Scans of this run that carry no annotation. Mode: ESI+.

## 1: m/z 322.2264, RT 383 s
(112.030,14%)
(131.001,10%)
(149.011,22%)
(167.021,10%)
(217.123,17%)
(223.047,10%)
(267.158,6%)
(303.186,16%)
(304.190,6%)
(322.227,100%)

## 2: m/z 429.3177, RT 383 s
(117.060,7%)
(285.185,5%)
(303.182,16%)
(317.173,7%)
(321.190,9%)
(335.194,8%)
(387.205,13%)
(427.205,6%)
(427.366,13%)
(429.318,100%)

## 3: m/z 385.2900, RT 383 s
(280.138,5%)
(285.178,7%)
(303.183,14%)
(304.188,12%)
(311.673,7%)
(325.243,10%)
(336.068,6%)
(376.721,5%)
(383.324,5%)
(385.294,100%)

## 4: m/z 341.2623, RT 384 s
(103.007,6%)
(196.110,6%)
(297.306,6%)
(299.034,9%)
(303.177,7%)
(310.696,6%)
(322.174,6%)
(322.223,23%)
(339.174,7%)
(341.265,100%)

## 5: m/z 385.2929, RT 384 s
(104.046,5%)
(107.088,5%)
(285.179,7%)
(300.243,5%)
(321.195,9%)
(325.237,7%)
(333.186,4%)
(362.113,4%)
(383.311,5%)
(385.291,100%)

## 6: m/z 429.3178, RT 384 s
(163.143,7%)
(217.144,7%)
(303.180,15%)
(335.403,7%)
(379.702,7%)
(385.182,7%)
(388.358,7%)
(426.360,6%)
(427.371,9%)
(429.319,100%)

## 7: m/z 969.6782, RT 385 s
(512.209,69%)
(532.320,100%)
(645.013,80%)
(735.228,72%)
(800.023,72%)
(887.971,77%)
(894.037,82%)
(909.375,97%)
(962.564,85%)
(965.720,74%)

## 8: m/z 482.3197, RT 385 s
(104.105,21%)
(184.073,30%)
(241.099,12%)
(299.255,11%)
(334.082,12%)
(341.305,100%)
(342.307,23%)
(343.310,11%)
(480.341,44%)
(482.325,13%)

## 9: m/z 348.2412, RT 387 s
(112.029,22%)
(121.034,7%)
(131.000,4%)
(149.012,4%)
(223.049,5%)
(230.134,30%)
(311.188,17%)
(312.192,4%)
(329.198,11%)
(348.241,100%)

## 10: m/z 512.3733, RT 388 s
(112.029,20%)
(142.026,9%)
(184.071,14%)
(230.135,19%)
(311.191,16%)
(329.198,9%)
(348.241,100%)
(348.743,55%)
(349.252,12%)
(510.357,25%)

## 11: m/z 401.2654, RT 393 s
(121.033,10%)
(159.116,13%)
(199.117,9%)
(227.176,12%)
(311.184,17%)
(317.194,10%)
(344.236,10%)
(361.219,9%)
(385.238,9%)
(399.309,100%)

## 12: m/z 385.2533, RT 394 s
(79.056,24%)
(95.084,16%)
(131.005,14%)
(131.083,17%)
(149.017,15%)
(175.156,15%)
(221.117,59%)
(222.125,15%)
(230.127,15%)
(385.255,100%)

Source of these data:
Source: Homo sapiens
Acquired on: impact
Study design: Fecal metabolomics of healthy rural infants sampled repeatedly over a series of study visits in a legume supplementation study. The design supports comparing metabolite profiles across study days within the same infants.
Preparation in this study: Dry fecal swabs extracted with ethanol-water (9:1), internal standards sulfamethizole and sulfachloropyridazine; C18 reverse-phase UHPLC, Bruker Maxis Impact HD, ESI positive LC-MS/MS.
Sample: method: C18 reverse phase, ESI positive, Maxis Impact HD; clinical group: healthy; extract: ethanol-water (9:1); time: day 2; material: feces
Dataset: Malawi Legume Study
Repository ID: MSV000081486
